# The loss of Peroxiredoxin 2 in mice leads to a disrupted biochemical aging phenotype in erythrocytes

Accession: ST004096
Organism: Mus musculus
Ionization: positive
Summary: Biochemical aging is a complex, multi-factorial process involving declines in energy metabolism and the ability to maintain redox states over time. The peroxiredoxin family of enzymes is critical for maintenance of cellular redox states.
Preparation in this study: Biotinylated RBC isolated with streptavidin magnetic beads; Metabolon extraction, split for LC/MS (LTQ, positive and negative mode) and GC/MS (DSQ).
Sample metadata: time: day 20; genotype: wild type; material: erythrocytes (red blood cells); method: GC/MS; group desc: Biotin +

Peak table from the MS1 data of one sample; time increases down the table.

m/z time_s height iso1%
174.4 371 7.5e4 -
287.3 371 1.1e5 -
85.9 371 7.3e4 -
265.1 371 6.4e4 -
277.0 371 6.2e4 -
188.0 372 2.1e5 -
106.1 372 1.9e5 -
161.2 372 1.8e5 -
203.1 372 1.8e5 -
239.0 372 1.5e5 26
112.0 372 1.1e5 -
307.7 372 9.6e4 -
143.3 372 9.2e4 -
83.1 372 8.7e4 -
306.5 372 7.5e4 -
291.0 372 2.3e5 -
166.1 372 2.2e5 -
290.4 372 2.0e5 -
113.2 372 2.0e5 -
289.6 372 1.9e5 -
85.1 372 1.8e5 -
79.1 372 1.8e5 12
176.1 372 1.8e5 -
279.9 372 1.7e5 -
102.2 372 1.6e5 -
164.0 372 1.6e5 -
287.0 372 1.6e5 -
187.4 372 1.5e5 -
279.2 372 1.5e5 -
101.1 372 1.5e5 -
288.9 372 1.4e5 -
318.2 372 1.4e5 -
51.1 372 1.3e5 -
252.1 372 1.2e5 -
86.1 372 1.2e5 -
84.1 372 1.1e5 -
96.0 372 1.1e5 -
278.0 372 1.0e5 -
202.2 372 1.0e5 -
237.9 372 9.2e4 -
68.1 372 8.6e4 -
54.0 372 8.0e4 -
219.1 372 7.7e4 -
186.6 372 7.4e4 -
53.1 372 7.4e4 -
229.2 372 7.2e4 -
307.0 372 7.2e4 -
127.6 372 6.9e4 -
52.2 372 6.5e4 -
64.2 372 6.0e4 -
180.0 372 2.5e5 -
129.1 372 1.9e5 -
150.0 372 1.7e5 -
309.1 372 1.5e5 -
253.9 372 1.5e5 -
63.1 372 1.4e5 -
255.9 372 1.4e5 24
88.2 372 1.4e5 -
126.0 372 1.2e5 -
113.0 372 1.2e5 -
174.9 372 1.1e5 -
67.0 372 1.0e5 -
308.3 372 1.0e5 -
62.0 372 9.6e4 -
144.1 372 8.6e4 -
219.9 372 8.2e4 -
218.2 372 7.8e4 -
95.0 372 7.2e4 -
185.0 372 6.7e4 -
171.3 372 6.2e4 -
128.1 373 1.4e5 -
99.1 373 7.8e4 -
160.0 374 1.0e5 -
126.3 374 1.0e5 -
171.1 374 9.1e4 -
148.5 375 7.3e4 -
280.8 377 6.6e4 -
282.1 378 6.8e4 -
76.7 379 1.3e5 -
76.0 379 9.9e4 -
120.1 379 7.0e4 -
189.1 380 2.3e5 -
263.1 380 1.8e5 -
191.1 380 1.3e5 -
221.2 380 1.2e5 -
133.0 380 1.2e5 -
206.4 380 1.2e5 -
114.1 380 9.0e4 -
146.2 380 6.7e4 -
148.1 380 1.1e5 -
188.3 380 8.3e4 -
150.0 380 8.0e4 -
96.1 380 7.4e4 -
190.3 380 7.2e4 -
149.0 380 8.1e4 -
192.1 380 8.7e4 -
71.2 381 6.3e4 -
281.2 381 1.2e5 -
71.9 381 1.1e5 -
58.1 381 7.6e4 -
68.7 382 8.3e4 -
57.1 382 6.1e4 -
66.0 382 1.1e5 -
209.2 382 1.1e5 -
206.2 384 9.4e4 -
188.2 384 6.3e4 -
316.2 385 1.3e5 -
177.2 385 6.6e4 -
174.1 385 6.3e4 -
266.2 385 1.5e5 -
100.1 385 1.1e5 -
150.5 385 8.6e4 -
221.1 385 6.5e4 -
151.4 385 6.3e4 -
72.1 385 2.0e5 -
76.0 385 1.2e5 -
155.0 385 6.7e4 -
282.2 385 6.2e4 -
141.3 386 8.8e4 -
216.3 386 9.5e4 -
66.1 387 7.1e4 -
299.2 387 6.7e4 -
127.2 387 6.0e4 -
57.0 387 9.2e4 -
81.9 387 8.2e4 -
95.3 387 7.3e4 -
223.4 387 7.2e4 -
69.1 387 2.5e5 -
97.2 387 1.7e5 -
82.1 387 1.7e5 -
84.1 387 1.5e5 -
72.3 387 1.5e5 -
68.1 387 1.5e5 -
58.1 387 1.4e5 -
96.1 387 1.3e5 -
195.1 387 1.2e5 -
209.1 387 1.2e5 22
54.0 387 1.2e5 -
70.0 387 9.0e4 -
191.1 387 8.6e4 -
429.1 387 7.2e4 -
66.9 387 6.5e4 -
67.4 387 6.2e4 -
83.3 387 6.2e4 -
146.5 388 1.6e5 -
111.3 388 1.5e5 -
55.1 388 8.8e4 -
78.0 388 6.0e4 -
109.9 388 6.0e4 -
131.2 388 5.9e4 -
341.1 388 1.6e5 -
192.2 388 7.1e4 -
206.1 388 6.9e4 -
325.2 388 6.2e4 -
342.1 388 7.6e4 -
132.8 388 6.8e4 -
149.1 389 6.1e4 -
174.2 390 2.0e5 18
248.3 390 6.4e4 -
120.1 391 6.5e4 -
266.5 392 7.1e4 -
221.1 392 6.0e4 -
120.1 392 7.0e4 -
133.1 392 6.5e4 -
253.2 392 6.1e4 -
56.1 392 1.6e5 -
69.1 392 1.4e5 -
97.1 392 1.2e5 -
193.1 392 9.9e4 -
140.3 392 8.9e4 -
198.3 392 8.8e4 -
299.1 392 7.1e4 -
104.1 392 7.0e4 -
126.2 392 6.3e4 -
283.2 392 6.1e4 29
125.1 393 1.8e5 -
213.2 393 1.6e5 -
267.2 393 1.3e5 28
68.2 393 1.0e5 -
95.9 393 9.5e4 -
140.1 393 7.2e4 -
103.3 393 7.1e4 -
146.2 393 1.5e5 -
68.8 393 1.0e5 -
59.1 393 6.5e4 -
206.2 393 6.5e4 -
71.6 394 6.9e4 -
149.2 394 6.4e4 -
192.1 395 7.9e4 -
148.1 395 9.9e4 -
209.1 395 7.3e4 -
70.1 396 7.2e4 -
206.6 396 9.4e4 -
78.1 396 6.1e4 -
66.1 397 7.8e4 -
74.1 397 1.1e5 -
59.2 397 7.0e4 -
191.0 397 1.2e5 -
149.2 398 9.5e4 -
205.8 398 6.4e4 -
192.3 399 6.6e4 -
120.1 399 6.4e4 -
133.0 399 8.0e4 -
466.1 399 6.8e4 -
281.4 399 8.1e4 -
267.0 400 8.9e4 -
146.7 400 1.4e5 -
69.0 400 9.4e4 -
189.2 400 8.1e4 -
292.1 400 8.1e4 -
206.3 400 6.9e4 -
119.7 401 6.9e4 -
96.2 403 8.5e4 -
76.0 403 8.6e4 -
192.2 404 6.1e4 -
206.3 405 2.0e5 -
205.4 405 1.5e5 -
146.0 405 7.6e4 -
144.0 405 7.2e4 -
248.2 405 6.8e4 -
55.2 405 6.8e4 -
56.1 405 6.2e4 -
281.1 405 1.9e5 31
410.2 405 1.6e5 41
168.1 405 1.5e5 -
225.1 405 1.4e5 -
68.8 405 1.2e5 -
190.7 405 1.1e5 -
280.2 405 9.5e4 -
151.1 405 8.7e4 -
266.2 405 7.8e4 -
221.1 405 7.6e4 -
133.2 405 6.3e4 -
249.2 405 6.0e4 -
186.2 406 1.0e5 20
193.1 406 9.8e4 -
322.0 406 9.0e4 34
192.1 406 8.0e4 -
59.0 406 7.2e4 -
229.1 406 7.2e4 -
69.1 406 1.2e5 -
279.0 406 1.9e5 -
211.2 406 1.1e5 -
283.1 406 6.5e4 -
299.1 407 1.7e5 -
279.3 407 1.0e5 -
297.2 407 9.9e4 -
298.2 407 9.0e4 -
300.1 407 7.3e4 -
204.8 407 7.0e4 -
149.1 407 6.9e4 -
294.8 407 1.4e5 -
191.1 407 1.4e5 -
100.0 407 1.2e5 -
70.1 407 1.1e5 -
144.3 407 6.5e4 -
115.8 407 7.3e4 -
86.1 409 1.5e5 -
71.9 409 1.0e5 -
209.1 410 7.7e4 -
95.2 410 6.6e4 -
146.2 411 7.5e4 -
149.3 412 6.6e4 -
66.2 412 6.7e4 -
221.0 413 8.5e4 21
76.0 413 8.1e4 -
119.9 414 7.6e4 -
191.2 414 7.7e4 -
188.2 415 1.6e5 -
146.2 415 1.1e5 -
217.3 415 8.2e4 -
103.0 415 6.7e4 -
132.2 415 6.1e4 -
72.0 415 2.0e5 -
203.2 415 1.6e5 -
148.1 415 1.4e5 -
116.0 415 1.1e5 -
133.2 415 1.0e5 -
114.2 415 7.5e4 -
115.2 415 7.3e4 -
149.1 415 7.0e4 -
216.3 415 6.6e4 -
66.1 415 6.6e4 -
145.2 415 6.6e4 -
255.1 415 2.2e5 -
240.1 415 2.0e5 -
116.2 415 1.0e5 -
58.0 415 8.6e4 -
182.0 415 8.3e4 -
148.7 415 7.7e4 -
86.1 415 7.4e4 -
213.2 415 6.9e4 -
202.2 415 6.4e4 -
98.1 415 6.0e4 -
113.1 415 2.0e5 -
59.1 415 1.1e5 -
192.1 415 6.0e4 -
131.0 416 9.9e4 -
96.1 416 8.7e4 -
254.6 416 6.4e4 -
221.1 418 1.2e5 -
191.1 418 1.1e5 -
146.5 419 1.2e5 -
103.1 420 6.4e4 -
281.2 420 1.1e5 -
206.3 422 6.2e4 -
66.2 422 8.1e4 -
216.2 422 2.6e5 16
126.1 422 1.5e5 12
58.1 422 1.3e5 -
115.1 422 1.2e5 -
117.0 422 1.2e5 -
74.1 422 1.1e5 -
98.1 422 8.5e4 -
116.3 422 7.4e4 -
170.2 422 6.0e4 -
130.1 422 6.0e4 -
75.0 423 2.5e5 -
172.2 423 1.7e5 21
100.1 423 1.1e5 -
86.2 423 7.2e4 -
130.9 423 7.2e4 -
68.9 423 1.1e5 -
146.2 423 1.2e5 -
55.1 425 7.9e4 -
155.2 425 9.0e4 -
209.2 425 6.4e4 -
133.1 425 9.8e4 -
206.7 425 1.8e5 -
68.2 426 1.1e5 -
296.4 426 6.8e4 -
96.2 426 2.2e5 -
95.9 426 2.0e5 -
56.1 426 1.6e5 -
54.2 426 9.0e4 -
282.1 426 6.8e4 -
120.1 426 6.6e4 -
70.1 426 7.0e4 -
149.2 426 6.2e4 -
69.1 427 1.2e5 -
71.4 427 7.8e4 -
117.1 427 2.4e5 16
74.1 427 1.5e5 -
291.3 427 1.4e5 -
57.1 427 1.0e5 -
100.2 427 7.7e4 -
292.3 427 7.3e4 -
59.1 427 6.3e4 -
131.1 427 6.1e4 -
146.7 427 2.1e5 -
101.1 427 1.1e5 -
72.3 427 1.8e5 -
221.2 428 1.0e5 -
191.2 428 9.6e4 -
55.0 428 6.7e4 -
206.7 431 1.7e5 -
281.1 431 1.3e5 -
146.4 431 8.9e4 -
209.1 431 8.5e4 -
223.1 431 6.0e4 -
193.1 432 7.6e4 -
86.1 432 7.8e4 -
206.6 433 1.4e5 -
190.3 434 6.0e4 -
119.7 434 7.5e4 -
192.2 434 6.9e4 -
77.1 435 1.5e5 -
74.2 435 1.3e5 -
282.1 435 1.2e5 -
69.1 435 1.1e5 -
125.1 435 9.0e4 -
97.2 435 6.5e4 -
267.2 435 6.1e4 -
146.8 436 2.0e5 -
112.1 436 9.9e4 -
75.1 436 1.3e5 -
209.1 436 7.5e4 -
206.2 437 7.0e4 -
58.1 437 1.5e5 -
75.9 437 6.1e4 -
281.1 438 1.0e5 -
373.1 438 6.9e4 -
206.6 438 2.2e5 -
146.1 438 6.7e4 -
133.1 438 6.4e4 -
73.9 439 6.0e4 -
72.3 440 9.9e4 -
59.3 441 6.0e4 -
193.2 441 7.1e4 -
86.1 441 1.3e5 -
66.1 442 6.7e4 -
299.2 443 6.5e4 -
77.2 443 1.0e5 -
244.2 444 8.1e4 28
192.2 444 6.6e4 -
146.7 445 1.5e5 -
70.2 445 7.5e4 -
56.1 445 6.7e4 -
95.9 445 8.0e4 -
124.7 445 6.4e4 -
